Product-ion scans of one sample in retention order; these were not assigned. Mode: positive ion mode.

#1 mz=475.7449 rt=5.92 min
334.0436 100
366.1771 100
393.2069 100
59.9271 50
60.0512 50
70.9518 50
81.0263 50
149.1287 50
191.0466 50
196.9817 50

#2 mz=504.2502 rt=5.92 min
72.0844 100
235.1015 75
242.1636 50
270.1546 50
371.2097 50
476.2880 50
40.0180 25
41.9304 25
99.9616 25
140.0866 25

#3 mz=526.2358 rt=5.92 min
191.0505 100
262.2191 100
365.1907 100
62.0640 50
98.8616 50
105.1056 50
122.8569 50
207.0260 50
208.1904 50
213.0240 50

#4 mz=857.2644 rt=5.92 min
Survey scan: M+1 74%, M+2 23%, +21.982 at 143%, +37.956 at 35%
857.2623 100
711.1971 71
689.1900 57
521.1475 14
527.1610 14
526.2321 10
576.8621 10
673.2161 10
702.6627 10
75.9434 5

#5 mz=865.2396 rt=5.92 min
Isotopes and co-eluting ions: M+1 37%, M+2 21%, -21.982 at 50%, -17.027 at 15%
527.1642 100
528.1586 100
529.1312 100
543.1495 75
681.2218 75
695.2206 75
697.1934 75
711.1821 75
719.1874 75
857.2500 75

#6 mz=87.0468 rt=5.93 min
42.0369 100
43.0185 100
45.0353 100
44.0505 50
74.0775 50
45.9043 43
47.9714 43
50.9551 43
54.0380 43
56.9535 43

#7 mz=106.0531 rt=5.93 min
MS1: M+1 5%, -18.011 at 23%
60.0457 100
42.0351 94
43.0185 10

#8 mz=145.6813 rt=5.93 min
87.0469 100
43.0194 93
45.0353 81
60.0828 43
58.0672 7
44.0496 4

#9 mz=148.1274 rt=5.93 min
85.0497 100
84.0470 42
87.0469 16
56.0514 15
57.0554 12
74.0086 8
41.0388 8
60.0828 7
42.0433 6
89.0527 5

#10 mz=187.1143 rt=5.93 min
40.9632 100
85.0497 49
84.0470 27
56.0514 12
57.0543 12
55.0552 8
74.0074 8
82.0682 8
89.0500 8
116.0742 8

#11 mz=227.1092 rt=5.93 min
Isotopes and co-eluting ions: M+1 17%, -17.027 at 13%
124.0890 100
125.0112 100
83.0642 67
95.0535 67
99.0531 67
46.9404 33
56.9641 33
67.0841 33
67.9675 33
68.9734 33

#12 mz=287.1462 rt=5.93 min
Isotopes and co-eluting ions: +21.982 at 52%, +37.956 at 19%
70.0655 100
127.0908 28
155.0874 7
201.1276 7
60.0381 3
95.0603 3
115.0620 3
123.0579 3
124.0060 3
133.0642 3

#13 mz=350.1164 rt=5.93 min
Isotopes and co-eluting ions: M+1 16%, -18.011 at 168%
203.0516 100
76.0230 81
118.0357 72
162.0257 44
130.0564 33
146.0300 33
70.0702 22
116.0243 22
142.0361 22
143.0361 22

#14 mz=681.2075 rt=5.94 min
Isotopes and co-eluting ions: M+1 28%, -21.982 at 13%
513.1575 100
527.1641 67
681.2106 48
535.1351 32
345.0883 25
359.1143 25
521.1345 13
673.2305 13
118.0372 6
130.9458 6

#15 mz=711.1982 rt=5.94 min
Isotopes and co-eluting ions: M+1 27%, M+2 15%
527.1609 100
543.1298 92
375.0863 39
711.1969 32
565.1252 26
191.0466 21
359.0983 21
207.0179 17
381.0708 8
513.1575 8

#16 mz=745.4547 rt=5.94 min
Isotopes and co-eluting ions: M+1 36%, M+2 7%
745.4545 100

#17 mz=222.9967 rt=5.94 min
84.0470 100
56.0535 19
149.0308 19
41.0397 12
85.0290 12
88.0212 12
98.9804 12
99.9841 12
53.9781 6
58.0608 6

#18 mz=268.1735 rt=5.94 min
223.9897 100
136.0655 67
73.0313 27
122.0730 27
123.0828 27
59.0523 13
77.8809 13
81.0452 13
83.0424 13
85.0122 13

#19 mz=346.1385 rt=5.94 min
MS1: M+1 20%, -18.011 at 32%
56.0514 100
214.0898 89
168.0794 64
98.9888 48
197.0625 48
191.0486 32
198.1056 32
200.0548 32
40.0144 16
43.0046 16

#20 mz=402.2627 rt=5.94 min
402.2653 100
70.0667 35
191.0563 35
265.8637 35
289.1722 35
299.0779 35
55.0437 18
73.0938 18
78.9948 18
86.0924 18

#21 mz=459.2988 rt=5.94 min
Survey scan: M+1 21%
459.3032 100
397.0620 19
52.0129 12
55.9115 12
191.0505 12
222.9939 12
381.1970 12
87.0810 6
104.1166 6
119.0409 6

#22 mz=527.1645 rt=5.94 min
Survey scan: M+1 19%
359.1063 100
191.0486 81
527.1641 22
381.0955 15

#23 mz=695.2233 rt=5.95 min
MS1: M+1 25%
527.1674 100
359.1010 21
695.2205 20
191.0447 11
549.1334 10
381.0900 4

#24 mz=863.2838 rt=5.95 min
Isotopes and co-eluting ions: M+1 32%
863.2844 100
527.1609 93
695.2167 47
717.2062 33
359.1037 9
695.3761 7
191.0408 4
381.1037 4
543.1331 4
549.1565 4

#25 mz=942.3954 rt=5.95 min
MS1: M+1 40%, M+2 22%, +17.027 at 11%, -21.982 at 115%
942.3872 100
863.2637 73
527.1674 48
695.2130 36
717.2175 36
233.9436 24
566.3118 24
863.4413 24
99.0741 12
231.9338 12

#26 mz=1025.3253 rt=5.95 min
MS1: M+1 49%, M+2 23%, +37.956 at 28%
1025.3351 100
879.2676 38
689.2009 28
857.2786 19
942.3613 19
90.1168 9
165.2129 9
207.0138 9
277.8802 9
358.1323 9

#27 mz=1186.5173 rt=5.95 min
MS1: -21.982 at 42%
1025.3170 100
1040.3118 40
1089.1655 40
192.0892 20
197.2145 20
229.2023 20
230.0499 20
347.2429 20
367.1592 20
389.0572 20

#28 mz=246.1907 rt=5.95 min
72.0844 100
130.0932 84
84.0817 80
70.0690 38
55.0573 25
129.1077 25
147.1172 25
212.0589 25
52.0007 13
56.0545 13

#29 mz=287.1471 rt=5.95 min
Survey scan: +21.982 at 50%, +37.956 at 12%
70.0679 100
84.0830 10
127.0860 10
155.0891 10
185.0341 10
196.0695 10
42.0260 5
57.0501 5
69.0154 5
86.0272 5

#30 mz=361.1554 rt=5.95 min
298.1137 100
315.1492 100
361.1519 100
86.0963 67
191.0408 67
193.0077 67
227.1177 67
235.0885 67
252.1116 67
269.1368 67

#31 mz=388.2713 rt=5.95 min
129.1061 100
84.0843 47
242.1941 47
101.0606 37
111.0455 28
70.0655 19
131.0584 19
137.0640 19
197.1691 19
212.1080 19

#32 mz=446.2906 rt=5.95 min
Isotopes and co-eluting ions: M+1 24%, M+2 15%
446.2948 100
333.2015 29
211.1226 23
228.1503 18
219.1408 9
278.0865 9
298.1501 9
315.2016 9
354.1725 9
358.2280 9

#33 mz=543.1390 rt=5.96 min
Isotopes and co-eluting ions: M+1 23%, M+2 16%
207.0199 100
375.0782 64
191.0466 38
359.1116 32
147.0797 17
397.0676 17
446.3007 17
130.0547 9
211.1328 9
213.7856 9

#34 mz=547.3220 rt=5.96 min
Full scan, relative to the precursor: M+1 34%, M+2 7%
547.3170 100
311.1973 3
207.0219 2
294.1716 2
400.2524 2
382.2349 2
277.1404 1
337.2026 1
365.2094 1
530.2955 1

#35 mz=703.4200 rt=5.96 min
547.3203 100
703.4189 31
527.1835 21
543.1429 17
359.0983 10
375.0809 10
544.1324 10
695.2130 10
207.0219 7
382.2486 7

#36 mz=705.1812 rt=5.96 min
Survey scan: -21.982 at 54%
537.1656 100
705.1793 100
559.1176 80
521.1602 60
184.0795 40
207.0239 40
359.1090 40
360.1111 40
536.1791 40
541.0945 40

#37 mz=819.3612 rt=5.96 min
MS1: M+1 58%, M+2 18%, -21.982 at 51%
819.3572 100
539.3240 18
673.1211 18
704.9144 18
705.3697 18
207.0300 9
222.9876 9
223.1681 9
243.9733 9
286.8611 9

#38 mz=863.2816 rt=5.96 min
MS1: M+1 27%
863.2761 100
527.1609 79
695.2241 67
717.2024 51
819.3531 11
359.1063 7
549.1400 7
607.2908 7
179.0988 4
189.2018 4

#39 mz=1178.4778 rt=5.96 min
1178.4829 100
863.2761 52
527.1706 21
717.2175 21
863.4537 21
45.0269 10
131.9738 10
204.1123 10
222.9981 10
276.7054 10

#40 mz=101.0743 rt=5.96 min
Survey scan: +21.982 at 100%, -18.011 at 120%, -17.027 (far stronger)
56.0524 100
41.0406 17
84.0482 17
59.0642 9
66.0361 9
42.0342 4
75.9409 4
83.0693 4
42.9779 4
46.9972 4

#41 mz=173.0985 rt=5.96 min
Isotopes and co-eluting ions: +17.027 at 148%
70.0667 100
82.0669 43
116.0727 34
84.0444 26
96.0701 17
41.0388 9
43.0212 9
44.9675 9
49.9360 9
56.0577 9

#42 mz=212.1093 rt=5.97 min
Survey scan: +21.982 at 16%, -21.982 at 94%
167.0806 100
95.0590 67
125.1149 67
155.8689 67
45.0353 33
73.0349 33
83.0655 33
89.0620 33
106.0543 33
109.9906 33

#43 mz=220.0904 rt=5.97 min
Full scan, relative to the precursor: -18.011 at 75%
84.0482 100
130.0531 23
102.0576 19
85.0303 5

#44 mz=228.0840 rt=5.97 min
70.0667 100
84.0805 50
86.0259 50
94.0218 50
98.9860 50
100.0585 50
102.0619 50
104.8780 50
110.0569 50
111.0573 50

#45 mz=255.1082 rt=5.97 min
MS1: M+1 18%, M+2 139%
123.0594 100
106.0326 11
80.0513 4
69.0353 3
71.0121 3
73.0313 3

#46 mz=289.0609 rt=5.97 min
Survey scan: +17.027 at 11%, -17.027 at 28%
123.0594 100
186.0237 82
112.0266 49
116.0182 49
140.0217 49
158.0292 49
170.0345 33
197.0369 33
215.0574 33
243.0544 33

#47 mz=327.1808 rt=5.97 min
98.9874 100
70.0655 86
116.0742 42
173.0995 34
60.0468 25
167.0406 25
72.0856 17
121.0318 17
127.0956 17
155.0926 17

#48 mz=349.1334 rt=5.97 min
142.0361 100
171.0826 69
130.0515 65
84.0470 61
170.0345 47
76.0218 19
245.0721 19
127.0575 14
147.0831 14
191.0466 14

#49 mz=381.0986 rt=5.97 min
70.0667 100
181.9899 100
196.0124 100
210.0336 100
110.0746 67
187.0064 67
193.0097 67
214.0158 67
276.0910 67
381.0955 67

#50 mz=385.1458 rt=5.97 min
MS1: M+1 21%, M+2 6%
136.0655 100
134.0322 87
88.0252 28
250.0829 5

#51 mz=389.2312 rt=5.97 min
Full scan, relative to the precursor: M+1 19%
389.2263 100
136.0688 44
134.0273 36
158.1017 24
46.0664 19
70.0679 19
175.1263 19
259.1422 19
74.0642 14
88.0239 14

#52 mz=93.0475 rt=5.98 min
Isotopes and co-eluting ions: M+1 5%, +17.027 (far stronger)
49.0618 100
66.0372 100
93.0485 100
65.0280 50
41.9212 43
44.9250 43
47.9295 43
51.0293 43
52.0199 43
54.9134 43

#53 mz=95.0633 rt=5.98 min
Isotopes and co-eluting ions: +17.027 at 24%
54.0380 100
68.0497 100
41.0396 50
95.0616 50
55.0395 25
67.0460 25
41.9895 21
47.9402 21
48.0454 21
50.9731 21

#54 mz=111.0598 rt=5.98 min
82.0553 100
81.0451 36
83.0628 27
56.0502 5
67.0379 5
84.0700 5
55.0447 4
57.0542 4

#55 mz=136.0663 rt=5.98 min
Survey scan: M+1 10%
119.0408 100
136.0653 64
92.0292 36
81.0438 22
82.0540 22
109.0140 22
65.0156 14
73.9529 14
91.0570 14
46.9692 7

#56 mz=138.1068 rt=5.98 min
95.0643 100
68.0509 60
65.0416 40
119.0377 40
40.0375 20
41.0351 20
42.0332 20
81.0451 20
82.0528 20
92.0494 20

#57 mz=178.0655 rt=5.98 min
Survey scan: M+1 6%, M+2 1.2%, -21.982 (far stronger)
88.0237 100
89.0088 100
133.0430 67
45.0362 33
54.9613 33
74.0605 33
75.9433 33
76.0830 33
95.9901 33
102.1228 33

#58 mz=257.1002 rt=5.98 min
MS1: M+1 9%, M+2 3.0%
85.0781 100
125.0016 46
103.0894 11
44.0523 5
62.0595 5
98.9859 5
82.0681 4
84.0868 4
123.0593 4
128.0732 4

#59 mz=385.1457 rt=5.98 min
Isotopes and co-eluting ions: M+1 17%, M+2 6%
136.0670 100
134.0304 79
88.0224 19

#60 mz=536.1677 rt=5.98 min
368.1045 100
200.0486 37
191.0463 31
281.0610 29
536.1654 25
134.0304 21
136.0637 16
359.1085 14
390.1024 14
415.0546 11

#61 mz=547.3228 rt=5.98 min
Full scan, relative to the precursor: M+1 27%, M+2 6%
547.3262 100
400.2435 4
311.1944 3
365.2090 2
294.1713 2
530.2980 2
382.2316 1
70.0678 1
354.2461 1
393.2425 1

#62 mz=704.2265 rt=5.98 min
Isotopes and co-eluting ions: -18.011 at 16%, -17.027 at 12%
536.1719 100
547.3262 88
368.1072 16
527.1537 16
558.1436 16
200.0506 6
211.1346 6
359.0978 6
381.0949 6
390.0969 6

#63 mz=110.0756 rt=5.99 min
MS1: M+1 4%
56.0523 100
83.0641 77
93.0485 39
82.0553 38
66.0360 26
81.0476 23
54.0359 7
110.0745 6
42.0360 6
49.0589 4

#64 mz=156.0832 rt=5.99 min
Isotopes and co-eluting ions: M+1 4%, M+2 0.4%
110.0745 100
83.0628 74
93.0472 39
82.0553 18
56.0502 9
95.0630 8
81.0476 7
68.0509 4

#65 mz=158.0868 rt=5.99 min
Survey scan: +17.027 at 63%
110.0730 100
83.0615 63
93.0472 47
82.0540 16
56.0513 8
81.0451 6
95.0602 6
68.0497 4
112.0785 3

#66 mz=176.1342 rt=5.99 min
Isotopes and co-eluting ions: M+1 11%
116.1104 100
70.0666 80
43.0203 60
56.0502 60
60.0827 60
117.0618 60
55.0551 40
57.0372 40
68.0497 40
71.0523 40

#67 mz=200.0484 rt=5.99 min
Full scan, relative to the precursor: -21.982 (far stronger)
98.9789 100
54.9863 7
70.0678 5
71.9519 5
114.0945 5
154.0493 5

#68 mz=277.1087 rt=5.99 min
99.0572 100
71.0653 15
74.0617 15
82.0299 15
85.0315 15
120.0149 15
157.0482 15
56.0492 8
70.0725 8
72.0378 8

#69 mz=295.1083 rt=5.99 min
160.0654 100
134.0353 60
56.0534 40
88.0251 40
138.9973 40
148.0218 40
86.0610 20
96.0810 20
98.0652 20
99.0600 20

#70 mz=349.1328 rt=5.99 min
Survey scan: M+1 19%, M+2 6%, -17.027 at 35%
171.0860 100
130.0530 62
84.0481 58
142.0376 58
170.0307 37
245.0674 23
126.0582 18
147.0846 18
162.0255 14
76.0241 11

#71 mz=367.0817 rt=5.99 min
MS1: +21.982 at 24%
181.9896 100
168.0117 66
154.9804 24
196.0161 24
165.9940 20
250.0647 20
262.0776 20
166.9968 15
171.0786 15
176.1486 15

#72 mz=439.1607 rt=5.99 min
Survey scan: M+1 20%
169.1028 100
181.9934 100
168.0190 50
201.1513 50
213.1241 50
262.0457 50
289.8174 50
304.0316 50
334.0327 50
342.1284 50

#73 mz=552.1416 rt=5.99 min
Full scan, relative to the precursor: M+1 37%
216.0206 100
207.0257 66
384.0858 54
368.1018 43
200.0426 32
375.0804 32
406.0535 32
439.1618 32
191.0483 22
397.0418 22

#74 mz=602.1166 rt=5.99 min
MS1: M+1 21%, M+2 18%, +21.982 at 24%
428.0562 100
136.0670 36
232.0876 36
408.2455 22
524.0703 22
542.0880 22
200.0466 15
384.0885 15
113.9730 7
181.1034 7

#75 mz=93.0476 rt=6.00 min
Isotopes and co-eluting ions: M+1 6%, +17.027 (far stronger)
93.0512 100
66.0372 67
79.9293 33
40.0179 29
40.9964 29
44.0337 29
44.9853 29
46.9451 29
49.9736 29
51.9368 29

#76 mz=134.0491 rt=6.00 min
75.0275 100
70.0654 67
88.0659 67
61.0155 33
64.9306 33
68.0532 33
74.0254 33
77.0150 33
78.9860 33
84.0456 33

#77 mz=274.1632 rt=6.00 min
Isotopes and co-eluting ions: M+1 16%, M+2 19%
70.0654 100
60.0576 30
116.0710 30
158.0962 30
72.0461 23
112.0949 23
175.1261 23
183.9934 23
214.1615 23
88.0805 15

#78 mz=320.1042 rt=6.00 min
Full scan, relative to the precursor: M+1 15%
88.0251 100
114.0600 100
130.0530 100
120.0688 75
156.0688 75
70.0654 50
76.0241 50
84.0456 50
116.0165 50
158.0979 50

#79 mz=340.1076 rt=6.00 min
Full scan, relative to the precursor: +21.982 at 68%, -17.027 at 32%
185.0300 100
124.0106 26
80.9047 13
88.9611 13
106.0484 13
123.8338 13
132.8858 13
133.1111 13
148.0218 13
155.0627 13

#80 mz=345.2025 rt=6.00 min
191.0464 100
232.1497 80
70.0666 60
86.0623 60
100.0514 60
158.0962 60
175.1261 60
110.0789 40
130.0995 40
153.0688 40

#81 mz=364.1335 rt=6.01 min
114.0405 100
217.0774 79
115.0257 38
132.0512 29
84.0469 19
88.0264 19
142.0376 19
143.0242 19
171.0842 19
231.0547 19

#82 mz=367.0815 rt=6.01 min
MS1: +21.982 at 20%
181.9897 100
168.0135 67
196.0220 48
154.9787 35
277.0793 33
262.0685 30
323.0895 27
165.9976 24
178.9952 24
250.0692 24

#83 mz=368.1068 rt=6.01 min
200.0466 100
191.0483 23
181.9897 11
168.0099 8
182.9978 8
236.0740 8
126.9544 6
154.9839 6
156.0583 6
165.9958 6

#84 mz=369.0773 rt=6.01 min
170.0069 100
183.9877 98
201.0497 33
156.9778 25
200.0486 25
241.1648 25
279.0760 25
325.0882 25
99.9038 16
167.9953 16

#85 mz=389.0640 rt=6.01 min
236.0028 100
233.9927 60
84.0443 40
101.0633 40
111.0498 40
129.0580 40
130.0530 40
203.1535 40
221.9853 40
242.1916 40

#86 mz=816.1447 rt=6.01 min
86.0988 100
808.9782 68
72.0843 34
74.0629 34
538.2502 34
615.0447 34
642.3669 34
751.9523 34
800.4547 34
808.5026 34

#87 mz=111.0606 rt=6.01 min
82.0553 100
81.0464 48
83.0628 19
56.0523 13
84.0662 6
94.0517 5
54.0349 3
55.0447 3
111.0602 3

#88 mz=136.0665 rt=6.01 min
119.0392 100
136.0653 22
92.0265 17
82.0553 13
94.0421 13
53.0303 4
55.0312 4
65.0439 4
67.0264 4
81.0489 4

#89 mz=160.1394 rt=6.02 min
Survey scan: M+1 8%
55.0551 100
60.0827 56
83.0500 37
101.0633 34
59.0501 34
43.0184 13
160.1402 6
44.0495 6
100.0767 6
58.0661 5

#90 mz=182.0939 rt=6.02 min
95.0616 100
55.0541 16
68.0520 12
98.9761 10
136.0784 10
91.0557 8
83.0500 8
60.0827 6
99.9797 6
119.0576 6

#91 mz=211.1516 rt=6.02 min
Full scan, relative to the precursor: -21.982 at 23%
84.0842 100
96.0838 100
152.1383 100
82.0693 75
95.0602 75
97.0284 50
98.0972 50
110.0966 50
119.0546 50
122.1008 50

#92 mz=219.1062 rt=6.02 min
85.0302 100
152.1348 100
176.1505 100
84.0443 67
129.9729 67
161.0930 67
169.1028 67
51.0343 33
56.9651 33
76.0229 33

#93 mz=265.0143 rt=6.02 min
122.0760 100
144.0512 26
81.0464 9

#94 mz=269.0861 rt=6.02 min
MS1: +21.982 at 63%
122.0760 100
144.0529 29
81.0464 20
110.0760 8
137.0540 8
138.0016 8
156.0793 8
42.0077 4
69.0340 4
71.9591 4

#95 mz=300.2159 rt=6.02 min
70.0690 100
116.0741 67
203.1615 67
300.2160 67
43.9945 33
69.0212 33
81.0717 33
82.0910 33
83.0833 33
88.0910 33

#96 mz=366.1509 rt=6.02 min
109.0727 100
138.0644 100
219.0594 100
223.0755 100
269.1019 100
40.9245 50
53.9430 50
74.0629 50
83.0487 50
84.0494 50

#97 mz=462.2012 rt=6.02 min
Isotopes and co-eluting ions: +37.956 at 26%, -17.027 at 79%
97.0297 100
133.0527 74
341.0220 73
211.0713 63
73.0300 54
115.0422 54
295.1097 54
85.0302 43
145.0498 43
259.0853 43

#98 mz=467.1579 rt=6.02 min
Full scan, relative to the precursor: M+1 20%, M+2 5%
467.1548 100
287.0869 5
335.1047 2
449.1430 2
203.0633 1
341.0376 1
155.0329 1
280.9950 1
317.0903 1
321.0189 1

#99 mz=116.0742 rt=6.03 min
70.0678 100
71.0630 6

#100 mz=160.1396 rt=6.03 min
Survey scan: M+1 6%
55.0562 100
60.0827 53
83.0514 34
59.0501 27
101.0619 24
43.0194 8
58.0672 6
160.1385 5
44.0496 4
45.0580 4

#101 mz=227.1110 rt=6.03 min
55.0562 100
60.0827 33
59.0512 32
101.0633 30
83.0527 26
124.0889 11
160.1349 11
44.0524 5
53.0375 5
58.0661 5

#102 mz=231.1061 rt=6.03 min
70.0667 100
88.0410 80
58.0683 60
116.0757 60
125.0772 60
59.0717 40
84.9111 40
100.0796 40
114.0931 40
175.0928 40

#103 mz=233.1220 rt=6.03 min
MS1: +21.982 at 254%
72.0832 100
55.0562 10
85.0277 10
113.9941 10
152.0725 10
42.0524 5
56.0029 5
70.0643 5
80.0689 5
88.0265 5

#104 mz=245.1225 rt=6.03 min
86.0636 100
124.0060 49
116.0757 41
132.0674 40
70.0667 27
84.0456 27
114.0376 27
102.0547 21
56.9683 14
98.9790 14

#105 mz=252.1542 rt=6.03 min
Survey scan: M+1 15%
104.1108 100
101.0648 18
56.0503 12
86.1002 12
132.1062 12
136.0458 12
155.1240 12
170.0913 12
195.0023 12
42.9659 6

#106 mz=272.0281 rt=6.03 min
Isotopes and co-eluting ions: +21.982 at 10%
168.0137 100
75.0264 67
83.0642 67
98.0597 67
118.1257 67
154.9771 67
178.9953 67
181.9993 67
196.0182 67
60.0413 33

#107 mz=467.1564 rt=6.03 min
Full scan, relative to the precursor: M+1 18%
467.1552 100
280.1031 6
335.1101 4
287.0942 4
449.1404 3
104.1137 2
203.0635 1
221.0359 1
298.0797 1
317.0955 1

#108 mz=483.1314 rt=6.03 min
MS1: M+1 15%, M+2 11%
467.1490 100
483.1271 79
296.0836 15
315.0542 15
337.1224 15
363.1040 15
45.0485 8
67.0656 8
74.0001 8
94.9562 8

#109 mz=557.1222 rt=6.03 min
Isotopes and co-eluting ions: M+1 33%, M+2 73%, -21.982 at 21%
389.0625 100
483.1179 52
411.0476 35
539.1085 35
41.0361 18
52.9577 18
79.9721 18
81.0604 18
104.1094 18
151.9253 18

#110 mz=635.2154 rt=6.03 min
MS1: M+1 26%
191.0426 100
280.1055 31
296.0812 20
359.2047 20
376.9938 20
489.0856 20
535.0211 20
183.1215 10
193.9303 10
200.0468 10

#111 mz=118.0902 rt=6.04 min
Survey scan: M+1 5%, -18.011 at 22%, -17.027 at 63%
55.0562 100
56.0524 54
59.0512 28
58.0672 16
83.0539 5
72.0832 4
43.0221 4
44.0505 4

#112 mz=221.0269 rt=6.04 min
55.0573 100
56.0503 45
58.0672 30
104.1108 30
141.0379 30
145.0144 30
59.0523 15
72.0772 15
83.0565 15
124.0154 15

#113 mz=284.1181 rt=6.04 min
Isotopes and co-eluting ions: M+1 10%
86.0988 100
125.0033 68
166.0702 36
101.0407 33
184.0775 31
284.1183 25
207.0299 21
266.1111 20
104.1094 14
71.0737 8

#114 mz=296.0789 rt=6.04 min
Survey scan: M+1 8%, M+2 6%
104.1094 100
86.0988 31
236.9971 7

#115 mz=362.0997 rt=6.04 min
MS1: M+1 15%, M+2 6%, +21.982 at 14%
86.0988 100
344.0838 44
285.0121 39
362.0978 37
266.9991 36
166.0666 31
266.1042 30
104.1080 26
184.0794 22
125.0049 20

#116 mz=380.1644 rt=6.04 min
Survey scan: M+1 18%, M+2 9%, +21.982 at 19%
234.0875 100
162.0274 76
131.0567 52
130.0515 41
344.0864 21
362.0951 19
86.0988 19
112.0414 15
184.0775 15
266.1065 15

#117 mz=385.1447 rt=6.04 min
136.0687 100
134.0321 93
266.1088 75
326.0064 46
88.0225 20
325.0048 17
87.1020 12
104.1137 12
86.0962 9
207.0218 9

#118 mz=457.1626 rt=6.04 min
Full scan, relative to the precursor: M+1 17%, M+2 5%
280.1031 100
221.0254 36
104.1137 21
198.9827 18
200.0507 12
86.0988 5
134.0289 5
136.0654 5
191.0465 5
220.8040 5

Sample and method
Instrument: ABI Sciex 6600 TripleTOF
Sample: run type: pooled QC; material: Breast cancer cells; sample source: MCF-7 cell; chromatography: Reversed phase; ACQUITY UPLC BEH Amide (100 x 2.1mm,1.7um)
Title: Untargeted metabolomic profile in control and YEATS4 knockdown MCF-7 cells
